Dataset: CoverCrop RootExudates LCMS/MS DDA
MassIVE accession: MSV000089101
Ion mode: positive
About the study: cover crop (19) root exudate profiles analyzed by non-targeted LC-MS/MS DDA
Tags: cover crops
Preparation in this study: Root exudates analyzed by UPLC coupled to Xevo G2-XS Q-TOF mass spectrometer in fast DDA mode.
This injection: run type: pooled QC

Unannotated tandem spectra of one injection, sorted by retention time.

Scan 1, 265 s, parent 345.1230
Masse 219.155 Int. 999
Masse 229.067 Int. 791
Masse 219.145 Int. 644
Masse 263.141 Int. 629
Masse 164.033 Int. 581
Masse 264.164 Int. 381
Masse 137.074 Int. 318
Masse 229.082 Int. 281
Masse 264.124 Int. 267
Masse 177.056 Int. 248
Masse 191.115 Int. 245
Masse 112.112 Int. 222
Masse 229.103 Int. 218
Masse 201.090 Int. 215

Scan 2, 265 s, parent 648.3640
Masse 133.087 Int. 999
Masse 631.356 Int. 760
Masse 632.358 Int. 515
Masse 177.114 Int. 379
Masse 89.059 Int. 349
Masse 305.164 Int. 250
Masse 89.065 Int. 199
Masse 155.070 Int. 164
Masse 305.153 Int. 146
Masse 393.214 Int. 130
Masse 99.050 Int. 110
Masse 221.142 Int. 109
Masse 155.079 Int. 103
Masse 375.200 Int. 99

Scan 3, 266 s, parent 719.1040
Masse 379.035 Int. 999
Masse 495.046 Int. 295
Masse 380.030 Int. 36
Masse 263.025 Int. 32
Masse 496.053 Int. 32
Masse 204.984 Int. 31

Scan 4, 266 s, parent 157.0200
Masse 128.063 Int. 999
Masse 111.044 Int. 649
Masse 115.055 Int. 411
Masse 129.070 Int. 295
Masse 127.060 Int. 195
Masse 141.072 Int. 81
Masse 127.047 Int. 80
Masse 143.070 Int. 76
Masse 80.946 Int. 75
Masse 116.051 Int. 63
Masse 91.060 Int. 61
Masse 99.003 Int. 48
Masse 130.062 Int. 46
Masse 98.115 Int. 45

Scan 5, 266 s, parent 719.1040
Masse 379.035 Int. 999
Masse 495.041 Int. 224
Masse 616.844 Int. 118
Masse 495.068 Int. 109
Masse 496.042 Int. 104
Masse 380.048 Int. 98
Masse 486.007 Int. 96
Masse 701.310 Int. 69
Masse 380.034 Int. 69
Masse 601.343 Int. 68
Masse 678.270 Int. 59
Masse 290.331 Int. 58
Masse 590.193 Int. 58
Masse 675.674 Int. 52

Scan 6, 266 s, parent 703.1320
Masse 363.064 Int. 999
Masse 363.077 Int. 329
Masse 364.078 Int. 180
Masse 666.240 Int. 118
Masse 357.038 Int. 104
Masse 579.087 Int. 76
Masse 276.032 Int. 72
Masse 364.058 Int. 72
Masse 261.024 Int. 68
Masse 499.148 Int. 66
Masse 557.233 Int. 63
Masse 642.106 Int. 63
Masse 588.130 Int. 61
Masse 231.059 Int. 58

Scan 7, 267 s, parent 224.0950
Masse 123.068 Int. 999
Masse 124.057 Int. 133
Masse 178.123 Int. 124
Masse 105.059 Int. 98
Masse 105.069 Int. 87
Masse 179.110 Int. 84
Masse 124.075 Int. 79
Masse 124.048 Int. 66
Masse 104.050 Int. 57
Masse 124.067 Int. 51
Masse 91.054 Int. 47
Masse 95.055 Int. 46
Masse 67.055 Int. 44
Masse 97.969 Int. 43

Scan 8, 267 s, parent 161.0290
Masse 105.034 Int. 999
Masse 77.040 Int. 863
Masse 115.057 Int. 208
Masse 115.050 Int. 122
Masse 103.057 Int. 94
Masse 106.036 Int. 89
Masse 91.053 Int. 89
Masse 128.047 Int. 77
Masse 117.061 Int. 67
Masse 91.059 Int. 62
Masse 105.068 Int. 55
Masse 133.069 Int. 49
Masse 118.064 Int. 47
Masse 128.054 Int. 45

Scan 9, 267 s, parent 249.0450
Masse 159.044 Int. 999
Masse 105.034 Int. 649
Masse 129.071 Int. 468
Masse 157.066 Int. 431
Masse 131.049 Int. 348
Masse 185.060 Int. 250
Masse 141.071 Int. 221
Masse 143.050 Int. 162
Masse 128.062 Int. 136
Masse 115.057 Int. 130
Masse 131.060 Int. 93
Masse 77.040 Int. 92
Masse 122.099 Int. 82
Masse 140.111 Int. 68

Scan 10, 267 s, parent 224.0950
Masse 123.069 Int. 999
Masse 105.061 Int. 134
Masse 124.050 Int. 103
Masse 136.075 Int. 76
Masse 178.120 Int. 49
Masse 178.129 Int. 45
Masse 124.075 Int. 44
Masse 124.059 Int. 41
Masse 104.049 Int. 39
Masse 150.130 Int. 39
Masse 106.065 Int. 36
Masse 96.059 Int. 34
Masse 97.971 Int. 34
Masse 150.092 Int. 31

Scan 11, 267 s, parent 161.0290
Masse 105.034 Int. 999
Masse 77.039 Int. 948
Masse 115.055 Int. 305
Masse 103.054 Int. 102
Masse 106.039 Int. 83
Masse 118.065 Int. 80
Masse 128.050 Int. 68
Masse 91.054 Int. 51
Masse 101.034 Int. 42
Masse 105.069 Int. 32
Masse 91.061 Int. 31

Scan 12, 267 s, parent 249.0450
Masse 159.045 Int. 999
Masse 105.035 Int. 752
Masse 129.070 Int. 626
Masse 131.052 Int. 564
Masse 157.066 Int. 546
Masse 185.060 Int. 320
Masse 141.070 Int. 196
Masse 167.119 Int. 189
Masse 140.109 Int. 183
Masse 122.099 Int. 166
Masse 115.053 Int. 153
Masse 143.050 Int. 100
Masse 131.087 Int. 97
Masse 203.073 Int. 93

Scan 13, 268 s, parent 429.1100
Masse 215.053 Int. 999
Masse 215.092 Int. 207
Masse 179.033 Int. 170
Masse 157.050 Int. 107
Masse 237.074 Int. 97
Masse 325.091 Int. 80
Masse 255.085 Int. 76
Masse 216.055 Int. 44

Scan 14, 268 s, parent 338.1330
Masse 257.103 Int. 999
Masse 240.078 Int. 347
Masse 130.066 Int. 338
Masse 112.115 Int. 293
Masse 186.044 Int. 286
Masse 112.108 Int. 224
Masse 164.144 Int. 213
Masse 256.093 Int. 194
Masse 303.204 Int. 190
Masse 257.167 Int. 155
Masse 238.095 Int. 150
Masse 164.078 Int. 141
Masse 149.024 Int. 132
Masse 133.070 Int. 122

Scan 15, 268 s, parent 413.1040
Masse 217.016 Int. 999
Masse 250.037 Int. 446
Masse 230.225 Int. 430
Masse 159.012 Int. 369
Masse 396.334 Int. 361
Masse 378.318 Int. 338
Masse 396.315 Int. 301
Masse 114.093 Int. 247
Masse 112.114 Int. 202
Masse 213.196 Int. 189
Masse 100.111 Int. 171
Masse 226.142 Int. 143
Masse 165.087 Int. 139
Masse 225.078 Int. 137

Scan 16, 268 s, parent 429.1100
Masse 215.053 Int. 999
Masse 215.092 Int. 223
Masse 179.033 Int. 175
Masse 237.074 Int. 103
Masse 157.050 Int. 100
Masse 325.090 Int. 85
Masse 255.084 Int. 64
Masse 216.056 Int. 48
Masse 394.224 Int. 34
Masse 412.233 Int. 34

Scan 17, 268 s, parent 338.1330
Masse 257.104 Int. 999
Masse 130.066 Int. 569
Masse 240.076 Int. 510
Masse 256.102 Int. 451
Masse 186.043 Int. 396
Masse 257.119 Int. 387
Masse 160.078 Int. 321
Masse 112.118 Int. 266
Masse 149.026 Int. 261
Masse 140.155 Int. 231
Masse 164.148 Int. 215
Masse 112.109 Int. 209
Masse 149.033 Int. 208
Masse 83.086 Int. 190

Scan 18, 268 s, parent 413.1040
Masse 378.316 Int. 999
Masse 396.319 Int. 839
Masse 217.021 Int. 638
Masse 114.094 Int. 506
Masse 213.198 Int. 466
Masse 250.031 Int. 400
Masse 100.111 Int. 365
Masse 103.040 Int. 352
Masse 230.222 Int. 336
Masse 235.075 Int. 241
Masse 233.170 Int. 225
Masse 226.150 Int. 204
Masse 373.156 Int. 201
Masse 112.108 Int. 196

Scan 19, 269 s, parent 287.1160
Masse 215.126 Int. 999
Masse 215.135 Int. 312
Masse 187.052 Int. 273
Masse 149.029 Int. 221
Masse 206.122 Int. 200
Masse 112.115 Int. 151
Masse 160.042 Int. 151
Masse 187.085 Int. 140
Masse 269.129 Int. 131
Masse 185.075 Int. 127
Masse 188.110 Int. 114
Masse 177.123 Int. 111
Masse 205.101 Int. 108
Masse 255.159 Int. 101

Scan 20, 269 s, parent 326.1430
Masse 244.097 Int. 999
Masse 245.101 Int. 161
Masse 138.058 Int. 87
Masse 266.137 Int. 79
Masse 226.076 Int. 61
Masse 226.096 Int. 52
Masse 309.181 Int. 49
Masse 326.139 Int. 48
Masse 112.113 Int. 48
Masse 216.103 Int. 45
Masse 245.134 Int. 44
Masse 137.045 Int. 35
Masse 308.216 Int. 33
Masse 244.065 Int. 30

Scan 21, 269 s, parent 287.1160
Masse 215.126 Int. 999
Masse 187.050 Int. 490
Masse 269.123 Int. 414
Masse 205.090 Int. 245
Masse 107.061 Int. 224
Masse 215.137 Int. 220
Masse 269.153 Int. 214
Masse 206.110 Int. 193
Masse 188.046 Int. 183
Masse 187.089 Int. 161
Masse 146.068 Int. 156
Masse 269.136 Int. 154
Masse 195.113 Int. 143
Masse 230.160 Int. 143

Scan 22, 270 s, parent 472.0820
Masse 162.038 Int. 999
Masse 149.025 Int. 330
Masse 145.051 Int. 126
Masse 97.029 Int. 115
Masse 127.037 Int. 87
Masse 163.040 Int. 84
Masse 85.031 Int. 63
Masse 109.030 Int. 53
Masse 85.026 Int. 37
Masse 118.067 Int. 37

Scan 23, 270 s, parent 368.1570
Masse 286.108 Int. 999
Masse 287.106 Int. 106
Masse 112.113 Int. 69
Masse 286.129 Int. 59
Masse 287.119 Int. 56
Masse 268.095 Int. 53

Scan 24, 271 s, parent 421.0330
Masse 305.100 Int. 999
Masse 273.095 Int. 506
Masse 247.061 Int. 211
Masse 215.053 Int. 199
Masse 306.105 Int. 106
Masse 149.024 Int. 99
Masse 331.118 Int. 88
Masse 363.069 Int. 87
Masse 403.103 Int. 65
Masse 274.098 Int. 39

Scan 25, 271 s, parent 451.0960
Masse 237.077 Int. 999
Masse 193.050 Int. 253
Masse 347.073 Int. 115
Masse 238.077 Int. 102
Masse 149.027 Int. 88
Masse 434.185 Int. 53
Masse 233.045 Int. 42
Masse 335.106 Int. 41
Masse 255.088 Int. 36
Masse 277.075 Int. 32
Masse 207.065 Int. 30

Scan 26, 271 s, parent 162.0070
Masse 128.049 Int. 999
Masse 118.065 Int. 962
Masse 101.038 Int. 737
Masse 117.057 Int. 592
Masse 91.061 Int. 544
Masse 118.056 Int. 471
Masse 91.051 Int. 365
Masse 129.049 Int. 244
Masse 132.055 Int. 238
Masse 128.064 Int. 224
Masse 131.076 Int. 221
Masse 102.046 Int. 216
Masse 117.049 Int. 207
Masse 130.072 Int. 188

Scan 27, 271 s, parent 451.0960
Masse 237.076 Int. 999
Masse 193.051 Int. 267
Masse 347.068 Int. 110
Masse 335.114 Int. 88
Masse 149.026 Int. 72
Masse 434.185 Int. 69
Masse 238.092 Int. 54
Masse 165.023 Int. 52
Masse 393.077 Int. 45
Masse 245.062 Int. 45
Masse 335.102 Int. 44
Masse 336.112 Int. 42
Masse 303.112 Int. 40
Masse 149.018 Int. 40

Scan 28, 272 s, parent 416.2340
Masse 156.102 Int. 999
Masse 149.025 Int. 454
Masse 157.051 Int. 222
Masse 207.068 Int. 175
Masse 317.162 Int. 164
Masse 243.163 Int. 143
Masse 196.140 Int. 137
Masse 214.146 Int. 111
Masse 174.161 Int. 98
Masse 207.105 Int. 97
Masse 196.131 Int. 91
Masse 290.069 Int. 82
Masse 289.131 Int. 80
Masse 371.193 Int. 79

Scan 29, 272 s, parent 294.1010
Masse 149.023 Int. 999
Masse 172.062 Int. 398
Masse 107.088 Int. 392
Masse 195.024 Int. 375
Masse 154.050 Int. 353
Masse 171.092 Int. 318
Masse 136.131 Int. 271
Masse 135.090 Int. 223
Masse 112.113 Int. 219
Masse 133.033 Int. 193
Masse 248.166 Int. 188
Masse 125.075 Int. 185
Masse 170.118 Int. 185
Masse 213.110 Int. 184

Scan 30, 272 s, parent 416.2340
Masse 156.107 Int. 999
Masse 149.029 Int. 961
Masse 149.020 Int. 493
Masse 207.063 Int. 469
Masse 156.099 Int. 402
Masse 157.047 Int. 321
Masse 55.057 Int. 227
Masse 416.228 Int. 204
Masse 207.101 Int. 201
Masse 297.084 Int. 199
Masse 196.137 Int. 187
Masse 157.056 Int. 162
Masse 255.252 Int. 162
Masse 257.136 Int. 152

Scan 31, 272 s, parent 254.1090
Masse 154.049 Int. 999
Masse 136.040 Int. 415
Masse 110.061 Int. 402
Masse 172.063 Int. 254
Masse 126.057 Int. 224
Masse 111.048 Int. 202
Masse 227.148 Int. 123
Masse 83.047 Int. 121
Masse 225.125 Int. 113
Masse 181.066 Int. 113
Masse 110.067 Int. 112
Masse 154.077 Int. 99
Masse 137.029 Int. 98
Masse 236.151 Int. 98

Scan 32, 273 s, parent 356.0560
Masse 238.035 Int. 999
Masse 192.030 Int. 515
Masse 114.092 Int. 343
Masse 210.037 Int. 207
Masse 166.049 Int. 126
Masse 155.110 Int. 87
Masse 220.028 Int. 79
Masse 112.115 Int. 70
Masse 274.143 Int. 70
Masse 217.113 Int. 69
Masse 233.116 Int. 67
Masse 275.109 Int. 67
Masse 320.119 Int. 65
Masse 210.151 Int. 64

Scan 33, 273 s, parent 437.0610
Masse 149.026 Int. 999
Masse 204.981 Int. 597
Masse 207.064 Int. 507
Masse 229.052 Int. 316
Masse 151.105 Int. 302
Masse 253.138 Int. 283
Masse 263.022 Int. 273
Masse 309.683 Int. 245
Masse 160.994 Int. 234
Masse 112.113 Int. 212
Masse 291.123 Int. 202
Masse 303.081 Int. 194
Masse 305.082 Int. 194
Masse 229.044 Int. 192

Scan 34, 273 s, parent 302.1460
Masse 266.047 Int. 999
Masse 220.130 Int. 591
Masse 238.161 Int. 563
Masse 284.163 Int. 459
Masse 238.052 Int. 453
Masse 203.080 Int. 424
Masse 220.141 Int. 382
Masse 285.168 Int. 299
Masse 256.168 Int. 293
Masse 272.156 Int. 288
Masse 166.065 Int. 267
Masse 203.124 Int. 262
Masse 158.100 Int. 259
Masse 256.103 Int. 259

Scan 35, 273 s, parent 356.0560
Masse 238.035 Int. 999
Masse 192.030 Int. 471
Masse 114.090 Int. 281
Masse 166.051 Int. 214
Masse 210.040 Int. 165
Masse 274.140 Int. 122
Masse 112.112 Int. 118
Masse 167.033 Int. 79
Masse 209.170 Int. 77
Masse 210.051 Int. 57
Masse 320.109 Int. 56
Masse 239.037 Int. 56
Masse 114.100 Int. 51
Masse 145.109 Int. 50

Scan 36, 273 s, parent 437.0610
Masse 207.069 Int. 999
Masse 149.024 Int. 913
Masse 160.993 Int. 483
Masse 204.983 Int. 482
Masse 263.021 Int. 409
Masse 245.038 Int. 384
Masse 355.139 Int. 281
Masse 176.081 Int. 267
Masse 408.280 Int. 263
Masse 265.105 Int. 259
Masse 150.029 Int. 245
Masse 184.997 Int. 231
Masse 229.048 Int. 224
Masse 124.121 Int. 210

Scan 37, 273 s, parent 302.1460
Masse 220.136 Int. 999
Masse 266.040 Int. 796
Masse 266.052 Int. 522
Masse 284.167 Int. 470
Masse 141.036 Int. 403
Masse 238.161 Int. 329
Masse 221.128 Int. 329
Masse 220.127 Int. 303
Masse 212.146 Int. 300
Masse 200.083 Int. 285
Masse 204.143 Int. 281
Masse 256.097 Int. 281
Masse 256.180 Int. 263
Masse 238.048 Int. 248

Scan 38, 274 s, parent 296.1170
Masse 197.043 Int. 999
Masse 114.055 Int. 280
Masse 197.135 Int. 139
Masse 115.061 Int. 111
Masse 214.120 Int. 101
Masse 233.119 Int. 98
Masse 157.046 Int. 92
Masse 183.094 Int. 89
Masse 181.066 Int. 89
Masse 196.142 Int. 81
Masse 215.080 Int. 79
Masse 192.103 Int. 75
Masse 197.146 Int. 74
Masse 149.101 Int. 70

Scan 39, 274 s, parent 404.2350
Masse 112.113 Int. 999
Masse 172.132 Int. 382
Masse 316.176 Int. 328
Masse 172.142 Int. 145
Masse 145.051 Int. 94
Masse 90.056 Int. 85
Masse 274.165 Int. 84
Masse 331.235 Int. 79
Masse 113.114 Int. 73
Masse 322.171 Int. 73
Masse 404.230 Int. 65
Masse 187.057 Int. 63
Masse 134.063 Int. 44
Masse 149.026 Int. 43

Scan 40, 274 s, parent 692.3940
Masse 675.379 Int. 999
Masse 133.086 Int. 673
Masse 177.111 Int. 290
Masse 155.069 Int. 248
Masse 89.060 Int. 211
Masse 676.392 Int. 194
Masse 261.131 Int. 103
Masse 676.370 Int. 100
Masse 99.042 Int. 80
Masse 221.135 Int. 77
Masse 305.162 Int. 76
Masse 173.079 Int. 71
Masse 137.062 Int. 68
Masse 99.048 Int. 67

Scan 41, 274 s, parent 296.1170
Masse 197.042 Int. 999
Masse 114.056 Int. 187
Masse 86.061 Int. 144
Masse 215.089 Int. 143
Masse 125.056 Int. 136
Masse 192.101 Int. 120
Masse 157.054 Int. 120
Masse 196.133 Int. 112
Masse 94.068 Int. 105
Masse 101.018 Int. 103
Masse 157.045 Int. 102
Masse 197.140 Int. 87
Masse 178.122 Int. 63
Masse 125.063 Int. 63

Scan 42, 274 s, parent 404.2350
Masse 112.112 Int. 999
Masse 172.132 Int. 494
Masse 316.176 Int. 373
Masse 187.064 Int. 142
Masse 127.040 Int. 141
Masse 145.050 Int. 105
Masse 280.157 Int. 89
Masse 172.141 Int. 82
Masse 90.056 Int. 68
Masse 127.048 Int. 58
Masse 315.149 Int. 55
Masse 109.034 Int. 54
Masse 289.126 Int. 52
Masse 207.062 Int. 47

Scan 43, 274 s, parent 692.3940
Masse 675.380 Int. 999
Masse 133.085 Int. 687
Masse 177.111 Int. 246
Masse 676.379 Int. 224
Masse 155.069 Int. 210
Masse 89.059 Int. 136
Masse 676.407 Int. 136
Masse 221.138 Int. 118
Masse 217.106 Int. 104
Masse 99.049 Int. 103
Masse 349.195 Int. 94
Masse 175.100 Int. 90
Masse 177.119 Int. 84
Masse 89.065 Int. 82

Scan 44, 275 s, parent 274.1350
Masse 98.024 Int. 999
Masse 116.035 Int. 121
Masse 83.086 Int. 119
Masse 170.123 Int. 62
Masse 156.066 Int. 52
Masse 170.113 Int. 43
Masse 180.102 Int. 38
Masse 98.099 Int. 33
Masse 88.040 Int. 33
Masse 70.029 Int. 33

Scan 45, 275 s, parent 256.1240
Masse 98.022 Int. 999
Masse 98.029 Int. 780
Masse 116.035 Int. 212
Masse 83.086 Int. 182
Masse 87.044 Int. 105
Masse 100.044 Int. 93
Masse 70.028 Int. 77
Masse 103.056 Int. 70
Masse 127.108 Int. 67
Masse 151.115 Int. 65
Masse 139.041 Int. 64
Masse 128.035 Int. 58
Masse 133.107 Int. 56
Masse 84.045 Int. 54

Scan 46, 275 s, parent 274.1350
Masse 98.024 Int. 999
Masse 116.034 Int. 135
Masse 83.085 Int. 121
Masse 170.118 Int. 87
Masse 156.066 Int. 43
Masse 88.039 Int. 40

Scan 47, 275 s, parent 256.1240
Masse 98.024 Int. 999
Masse 83.086 Int. 154
Masse 70.032 Int. 121
Masse 116.034 Int. 102
Masse 99.009 Int. 86
Masse 83.092 Int. 85
Masse 151.112 Int. 75
Masse 99.033 Int. 63
Masse 138.017 Int. 57
Masse 91.058 Int. 54
Masse 81.070 Int. 48
Masse 170.119 Int. 43
Masse 87.043 Int. 42
Masse 195.075 Int. 39

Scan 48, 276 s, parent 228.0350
Masse 105.035 Int. 999
Masse 182.060 Int. 936
Masse 155.049 Int. 167
Masse 184.078 Int. 130
Masse 129.071 Int. 111
Masse 77.041 Int. 110
Masse 183.070 Int. 98
Masse 167.078 Int. 96
Masse 124.046 Int. 91
Masse 183.052 Int. 90
Masse 118.069 Int. 70
Masse 124.036 Int. 68
Masse 154.063 Int. 67
Masse 183.041 Int. 59

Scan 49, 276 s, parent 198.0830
Masse 116.034 Int. 999
Masse 99.009 Int. 922
Masse 98.026 Int. 242
Masse 70.028 Int. 132
Masse 109.994 Int. 112
Masse 183.101 Int. 112
Masse 83.086 Int. 107
Masse 128.064 Int. 97
Masse 196.116 Int. 91
Masse 182.094 Int. 86
Masse 172.077 Int. 81
Masse 53.008 Int. 78
Masse 156.079 Int. 70
Masse 182.100 Int. 62

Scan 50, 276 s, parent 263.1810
Masse 163.123 Int. 999
Masse 81.043 Int. 151
Masse 81.048 Int. 131
Masse 181.132 Int. 127
Masse 164.127 Int. 58

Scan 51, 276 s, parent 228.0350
Masse 105.035 Int. 999
Masse 182.061 Int. 813
Masse 124.041 Int. 209
Masse 77.041 Int. 206
Masse 154.065 Int. 195
Masse 211.068 Int. 148
Masse 183.071 Int. 117
Masse 184.075 Int. 116
Masse 210.052 Int. 100
Masse 118.065 Int. 100
Masse 155.053 Int. 94
Masse 167.053 Int. 89
Masse 127.051 Int. 80
Masse 183.042 Int. 73

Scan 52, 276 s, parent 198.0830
Masse 99.009 Int. 999
Masse 116.034 Int. 656
Masse 182.102 Int. 222
Masse 98.024 Int. 118
Masse 128.070 Int. 102
Masse 172.076 Int. 85
Masse 55.055 Int. 85
Masse 70.028 Int. 83
Masse 115.054 Int. 81
Masse 156.086 Int. 77
Masse 83.087 Int. 64
Masse 127.053 Int. 60
Masse 83.092 Int. 54
Masse 183.102 Int. 54

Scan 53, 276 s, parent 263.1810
Masse 163.123 Int. 999
Masse 81.044 Int. 292
Masse 81.049 Int. 139
Masse 149.027 Int. 126
Masse 181.135 Int. 93
Masse 99.056 Int. 50
Masse 105.033 Int. 49
Masse 164.130 Int. 48

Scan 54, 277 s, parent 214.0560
Masse 186.091 Int. 999
Masse 170.097 Int. 245
Masse 158.098 Int. 142
Masse 187.094 Int. 89
Masse 157.089 Int. 72
Masse 92.049 Int. 59
Masse 168.083 Int. 49
Masse 185.083 Int. 32

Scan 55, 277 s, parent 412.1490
Masse 330.098 Int. 999
Masse 312.087 Int. 153
Masse 222.092 Int. 142
Masse 331.092 Int. 74
Masse 331.111 Int. 72
Masse 149.025 Int. 56
Masse 294.088 Int. 49
Masse 349.161 Int. 45
Masse 377.247 Int. 39
Masse 114.090 Int. 38
Masse 217.980 Int. 37
Masse 252.066 Int. 37
Masse 312.122 Int. 37
Masse 327.105 Int. 34

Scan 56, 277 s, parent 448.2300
Masse 216.127 Int. 999
Masse 448.232 Int. 807
Masse 127.040 Int. 771
Masse 412.233 Int. 454
Masse 116.034 Int. 414
Masse 149.025 Int. 403
Masse 124.117 Int. 394
Masse 337.138 Int. 324
Masse 187.114 Int. 319
Masse 170.111 Int. 296
Masse 390.222 Int. 283
Masse 167.128 Int. 272
Masse 207.073 Int. 268
Masse 134.043 Int. 265

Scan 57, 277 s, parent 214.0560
Masse 186.091 Int. 999
Masse 170.097 Int. 219
Masse 158.096 Int. 141
Masse 157.089 Int. 94
Masse 187.095 Int. 68
Masse 168.082 Int. 59
Masse 185.084 Int. 57
Masse 92.050 Int. 51
Masse 171.099 Int. 33

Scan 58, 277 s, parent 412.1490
Masse 330.098 Int. 999
Masse 312.086 Int. 163
Masse 222.095 Int. 140
Masse 331.097 Int. 115
Masse 331.110 Int. 85
Masse 212.080 Int. 62
Masse 248.077 Int. 58
Masse 207.067 Int. 55
Masse 330.137 Int. 55
Masse 222.087 Int. 52
Masse 149.028 Int. 46
Masse 395.184 Int. 45
Masse 112.113 Int. 43
Masse 149.021 Int. 38

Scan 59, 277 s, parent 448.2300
Masse 156.111 Int. 999
Masse 112.112 Int. 879
Masse 257.102 Int. 739
Masse 247.058 Int. 719
Masse 216.117 Int. 680
Masse 357.159 Int. 669
Masse 127.040 Int. 629
Masse 213.081 Int. 619
Masse 114.090 Int. 599
Masse 304.121 Int. 599
Masse 367.108 Int. 599
Masse 430.188 Int. 599
Masse 260.076 Int. 569
Masse 324.148 Int. 568

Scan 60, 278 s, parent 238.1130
Masse 156.082 Int. 999
Masse 164.106 Int. 811
Masse 178.125 Int. 155
Masse 119.088 Int. 128
Masse 137.082 Int. 106
Masse 99.011 Int. 103
Masse 97.063 Int. 95
Masse 134.104 Int. 85
Masse 141.070 Int. 85
Masse 83.086 Int. 83
Masse 92.055 Int. 83
Masse 116.030 Int. 79
Masse 111.044 Int. 75
Masse 115.058 Int. 75

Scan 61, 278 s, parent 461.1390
Masse 269.101 Int. 999
Masse 229.069 Int. 806
Masse 357.121 Int. 451
Masse 179.030 Int. 382
Masse 229.060 Int. 307
Masse 207.075 Int. 147
Masse 171.068 Int. 132
Masse 113.023 Int. 115
Masse 398.337 Int. 100
Masse 193.048 Int. 98
Masse 256.092 Int. 98
Masse 389.825 Int. 95
Masse 192.162 Int. 89
Masse 270.105 Int. 85

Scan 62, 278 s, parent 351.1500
Masse 270.112 Int. 999
Masse 149.024 Int. 879
Masse 145.018 Int. 595
Masse 112.110 Int. 497
Masse 315.251 Int. 473
Masse 311.190 Int. 362
Masse 105.033 Int. 354
Masse 333.162 Int. 348
Masse 203.060 Int. 340
Masse 306.126 Int. 330
Masse 201.104 Int. 318
Masse 145.027 Int. 308
Masse 179.109 Int. 286
Masse 180.147 Int. 258

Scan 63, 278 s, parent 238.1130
Masse 156.081 Int. 999
Masse 164.115 Int. 681
Masse 164.105 Int. 673
Masse 156.092 Int. 340
Masse 157.085 Int. 332
Masse 149.022 Int. 150
Masse 92.053 Int. 144
Masse 137.079 Int. 135
Masse 98.025 Int. 121
Masse 116.044 Int. 120
Masse 137.095 Int. 120
Masse 207.045 Int. 113
Masse 139.051 Int. 111
Masse 97.029 Int. 107

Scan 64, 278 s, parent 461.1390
Masse 357.121 Int. 999
Masse 269.100 Int. 975
Masse 229.066 Int. 854
Masse 179.034 Int. 542
Masse 287.111 Int. 278
Masse 215.049 Int. 223
Masse 415.114 Int. 162
Masse 193.051 Int. 147
Masse 415.220 Int. 142
Masse 333.268 Int. 134
Masse 161.037 Int. 121
Masse 230.073 Int. 119
Masse 207.070 Int. 109
Masse 270.102 Int. 109

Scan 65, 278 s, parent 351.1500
Masse 333.170 Int. 999
Masse 112.112 Int. 533
Masse 270.110 Int. 469
Masse 145.011 Int. 364
Masse 269.149 Int. 291
Masse 293.139 Int. 289
Masse 157.055 Int. 236
Masse 334.164 Int. 236
Masse 145.017 Int. 211
Masse 99.030 Int. 210
Masse 172.013 Int. 203
Masse 203.056 Int. 199
Masse 105.070 Int. 194
Masse 219.106 Int. 191

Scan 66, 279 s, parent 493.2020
Masse 331.082 Int. 999
Masse 435.222 Int. 981
Masse 207.066 Int. 652
Masse 476.233 Int. 547
Masse 149.020 Int. 403
Masse 168.117 Int. 356
Masse 345.148 Int. 347
Masse 436.218 Int. 343
Masse 207.073 Int. 283
Masse 394.169 Int. 274
Masse 435.205 Int. 266
Masse 348.222 Int. 262
Masse 248.092 Int. 240
Masse 453.683 Int. 240

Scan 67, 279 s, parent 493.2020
Masse 435.220 Int. 999
Masse 331.090 Int. 918
Masse 362.078 Int. 310
Masse 476.223 Int. 298
Masse 112.112 Int. 280
Masse 207.060 Int. 259
Masse 305.094 Int. 244
Masse 197.070 Int. 223
Masse 333.134 Int. 193
Masse 394.102 Int. 178
Masse 86.103 Int. 175
Masse 238.000 Int. 175
Masse 396.183 Int. 172
Masse 174.154 Int. 169

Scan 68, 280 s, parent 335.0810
Masse 215.054 Int. 999
Masse 121.067 Int. 176
Masse 317.149 Int. 171
Masse 190.050 Int. 138
Masse 208.063 Int. 125
Masse 100.080 Int. 120
Masse 219.100 Int. 119
Masse 112.117 Int. 100
Masse 231.119 Int. 93
Masse 293.250 Int. 86
Masse 317.171 Int. 84
Masse 207.151 Int. 82
Masse 164.071 Int. 82
Masse 264.175 Int. 77

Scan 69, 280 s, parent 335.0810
Masse 215.051 Int. 999
Masse 215.067 Int. 264
Masse 216.057 Int. 223
Masse 190.053 Int. 170
Masse 317.143 Int. 167
Masse 208.060 Int. 159
Masse 318.142 Int. 137
Masse 247.205 Int. 134
Masse 236.065 Int. 123
Masse 193.094 Int. 119
Masse 274.204 Int. 119
Masse 294.116 Int. 119
Masse 218.161 Int. 118
Masse 254.176 Int. 118

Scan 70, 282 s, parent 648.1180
Masse 192.049 Int. 999
Masse 367.069 Int. 155
Masse 193.053 Int. 84
Masse 502.138 Int. 53
Masse 502.118 Int. 48
Masse 443.130 Int. 35
Masse 367.085 Int. 33
Masse 145.054 Int. 30
Masse 515.154 Int. 30

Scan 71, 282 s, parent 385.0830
Masse 179.032 Int. 999
Masse 229.066 Int. 218
Masse 135.045 Int. 200
Masse 157.052 Int. 135
Masse 99.007 Int. 103
Masse 208.043 Int. 80
Masse 345.101 Int. 77
Masse 149.028 Int. 63
Masse 230.071 Int. 59
Masse 332.086 Int. 59
Masse 211.088 Int. 53
Masse 143.108 Int. 50
Masse 183.165 Int. 49
Masse 213.184 Int. 47

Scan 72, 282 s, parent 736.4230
Masse 719.403 Int. 999
Masse 133.085 Int. 578
Masse 720.409 Int. 520
Masse 177.110 Int. 306
Masse 719.427 Int. 277
Masse 736.430 Int. 191
Masse 221.141 Int. 151
Masse 99.044 Int. 125
Masse 131.072 Int. 114
Masse 89.063 Int. 99
Masse 89.057 Int. 98
Masse 155.068 Int. 81
Masse 199.097 Int. 79
Masse 173.079 Int. 71

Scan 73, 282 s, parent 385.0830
Masse 179.034 Int. 999
Masse 179.026 Int. 339
Masse 229.069 Int. 309
Masse 208.043 Int. 239
Masse 157.051 Int. 153
Masse 229.083 Int. 102
Masse 160.089 Int. 101
Masse 172.164 Int. 94
Masse 215.136 Int. 91
Masse 149.019 Int. 87
Masse 303.170 Int. 87
Masse 99.014 Int. 84
Masse 367.234 Int. 81
Masse 193.037 Int. 79

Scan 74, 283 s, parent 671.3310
Masse 501.070 Int. 999
Masse 628.324 Int. 683
Masse 457.191 Int. 555
Masse 481.539 Int. 504
Masse 436.175 Int. 427
Masse 568.947 Int. 427
Masse 316.181 Int. 418
Masse 253.073 Int. 410
Masse 388.080 Int. 410
Masse 407.912 Int. 401
Masse 207.068 Int. 367
Masse 278.124 Int. 359
Masse 305.100 Int. 342
Masse 636.308 Int. 342

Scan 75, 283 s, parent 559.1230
Masse 382.210 Int. 999
Masse 484.269 Int. 961
Masse 191.111 Int. 949
Masse 98.034 Int. 724
Masse 319.085 Int. 649
Masse 357.708 Int. 637
Masse 541.276 Int. 604
Masse 261.991 Int. 587
Masse 419.174 Int. 587
Masse 485.114 Int. 574
Masse 414.102 Int. 549
Masse 131.002 Int. 512
Masse 192.171 Int. 512
Masse 542.191 Int. 512

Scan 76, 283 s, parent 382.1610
Masse 149.023 Int. 999
Masse 100.114 Int. 652
Masse 150.025 Int. 515
Masse 364.254 Int. 499
Masse 220.955 Int. 348
Masse 300.126 Int. 343
Masse 260.068 Int. 300
Masse 207.064 Int. 260
Masse 83.086 Int. 252
Masse 112.114 Int. 240
Masse 150.034 Int. 239
Masse 101.117 Int. 235
Masse 162.048 Int. 177
Masse 190.059 Int. 171

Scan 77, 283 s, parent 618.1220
Masse 261.993 Int. 999
Masse 233.961 Int. 261
Masse 292.011 Int. 145
Masse 158.002 Int. 137
Masse 336.029 Int. 130
Masse 291.997 Int. 104
Masse 265.112 Int. 100
Masse 247.982 Int. 83
Masse 278.995 Int. 71
Masse 188.012 Int. 70
Masse 252.017 Int. 68
Masse 265.099 Int. 65
Masse 143.992 Int. 64
Masse 293.012 Int. 58

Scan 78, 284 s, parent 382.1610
Masse 149.023 Int. 999
Masse 150.026 Int. 764
Masse 220.956 Int. 600
Masse 149.032 Int. 587
Masse 100.111 Int. 537
Masse 364.262 Int. 347
Masse 130.983 Int. 335
Masse 189.131 Int. 260
Masse 300.122 Int. 250
Masse 203.087 Int. 245
Masse 207.067 Int. 239
Masse 112.110 Int. 238
Masse 83.087 Int. 230
Masse 176.970 Int. 225

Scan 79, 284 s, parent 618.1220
Masse 261.994 Int. 999
Masse 233.964 Int. 367
Masse 336.031 Int. 330
Masse 292.006 Int. 184
Masse 252.009 Int. 180
Masse 247.979 Int. 160
Masse 278.997 Int. 158
Masse 188.018 Int. 151
Masse 265.106 Int. 128
Masse 158.003 Int. 111
Masse 291.996 Int. 83
Masse 263.000 Int. 81
Masse 337.033 Int. 69
Masse 190.007 Int. 43

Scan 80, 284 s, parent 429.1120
Masse 215.053 Int. 999
Masse 325.093 Int. 317
Masse 112.116 Int. 180
Masse 215.087 Int. 138
Masse 215.099 Int. 138
Masse 237.080 Int. 135
Masse 149.024 Int. 96
Masse 255.091 Int. 92
Masse 157.051 Int. 83
Masse 367.220 Int. 80
Masse 179.048 Int. 78
Masse 216.061 Int. 75
Masse 412.235 Int. 65
Masse 129.055 Int. 59

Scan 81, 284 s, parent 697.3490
Masse 503.714 Int. 999
Masse 509.760 Int. 918
Masse 569.188 Int. 894
Masse 632.087 Int. 697
Masse 667.784 Int. 662
Masse 670.288 Int. 650
Masse 577.223 Int. 639
Masse 299.173 Int. 607
Masse 518.182 Int. 546
Masse 580.154 Int. 534
Masse 608.229 Int. 522
Masse 460.776 Int. 488
Masse 191.113 Int. 476
Masse 391.145 Int. 430

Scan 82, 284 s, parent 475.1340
Masse 417.117 Int. 999
Masse 457.151 Int. 595
Masse 399.114 Int. 387
Masse 418.133 Int. 386
Masse 458.152 Int. 339
Masse 431.270 Int. 319
Masse 454.222 Int. 310
Masse 239.150 Int. 269
Masse 393.203 Int. 248
Masse 208.064 Int. 224
Masse 149.026 Int. 221
Masse 393.240 Int. 196
Masse 445.314 Int. 193
Masse 393.107 Int. 168

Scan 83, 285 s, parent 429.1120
Masse 215.053 Int. 999
Masse 325.090 Int. 412
Masse 255.089 Int. 159
Masse 179.033 Int. 152
Masse 157.051 Int. 120
Masse 215.088 Int. 113
Masse 237.076 Int. 69
Masse 216.055 Int. 64
Masse 207.068 Int. 56
Masse 112.114 Int. 53
Masse 326.091 Int. 48
Masse 216.098 Int. 45
Masse 135.044 Int. 45
Masse 330.226 Int. 45

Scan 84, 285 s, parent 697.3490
Masse 586.267 Int. 999
Masse 443.223 Int. 986
Masse 679.313 Int. 907
Masse 598.174 Int. 750
Masse 196.084 Int. 723
Masse 491.052 Int. 697
Masse 552.198 Int. 684
Masse 635.220 Int. 684
Masse 661.128 Int. 684
Masse 583.454 Int. 670
Masse 647.304 Int. 658
Masse 661.274 Int. 658
Masse 268.083 Int. 644
Masse 631.812 Int. 631

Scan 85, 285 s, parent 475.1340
Masse 417.120 Int. 999
Masse 457.153 Int. 462
Masse 417.103 Int. 328
Masse 243.144 Int. 220
Masse 301.077 Int. 211
Masse 378.179 Int. 207
Masse 363.132 Int. 177
Masse 399.108 Int. 172
Masse 428.218 Int. 151
Masse 207.065 Int. 146
Masse 457.294 Int. 139
Masse 412.963 Int. 136
Masse 440.221 Int. 134
Masse 229.069 Int. 127

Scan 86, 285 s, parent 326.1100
Masse 244.061 Int. 999
Masse 200.071 Int. 807
Masse 226.051 Int. 416
Masse 201.072 Int. 75
Masse 245.061 Int. 66
Masse 244.139 Int. 46
Masse 154.067 Int. 45
Masse 244.093 Int. 40
Masse 112.117 Int. 35
Masse 156.087 Int. 31

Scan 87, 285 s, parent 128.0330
Masse 102.047 Int. 999
Masse 78.047 Int. 172
Masse 126.047 Int. 114
Masse 77.040 Int. 78
Masse 76.031 Int. 54
Masse 103.050 Int. 50
Masse 78.052 Int. 35

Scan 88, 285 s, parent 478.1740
Masse 243.149 Int. 999
Masse 330.183 Int. 259
Masse 286.193 Int. 113
Masse 434.209 Int. 106
Masse 244.151 Int. 98
Masse 207.063 Int. 75
Masse 149.022 Int. 68
Masse 161.070 Int. 57
Masse 206.049 Int. 56
Masse 435.205 Int. 48
Masse 345.074 Int. 46
Masse 381.209 Int. 46
Masse 151.000 Int. 45
Masse 434.179 Int. 43

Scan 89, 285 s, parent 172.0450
Masse 127.057 Int. 999
Masse 94.028 Int. 790
Masse 128.061 Int. 705
Masse 117.070 Int. 531
Masse 144.079 Int. 500
Masse 115.053 Int. 485
Masse 104.049 Int. 471
Masse 143.084 Int. 365
Masse 129.069 Int. 341
Masse 144.087 Int. 336
Masse 115.059 Int. 318
Masse 145.084 Int. 246
Masse 103.054 Int. 233
Masse 104.056 Int. 228

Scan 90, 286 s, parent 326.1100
Masse 244.061 Int. 999
Masse 200.071 Int. 930
Masse 226.049 Int. 452
Masse 245.064 Int. 117
Masse 201.074 Int. 79
Masse 156.083 Int. 70
Masse 227.055 Int. 51
Masse 245.081 Int. 37
Masse 154.065 Int. 36
Masse 83.086 Int. 35
Masse 198.052 Int. 34
Masse 100.117 Int. 32

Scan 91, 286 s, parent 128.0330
Masse 102.046 Int. 999
Masse 101.050 Int. 97
Masse 78.049 Int. 96
Masse 126.046 Int. 80
Masse 103.044 Int. 74
Masse 103.054 Int. 64
Masse 79.055 Int. 52
Masse 78.043 Int. 36
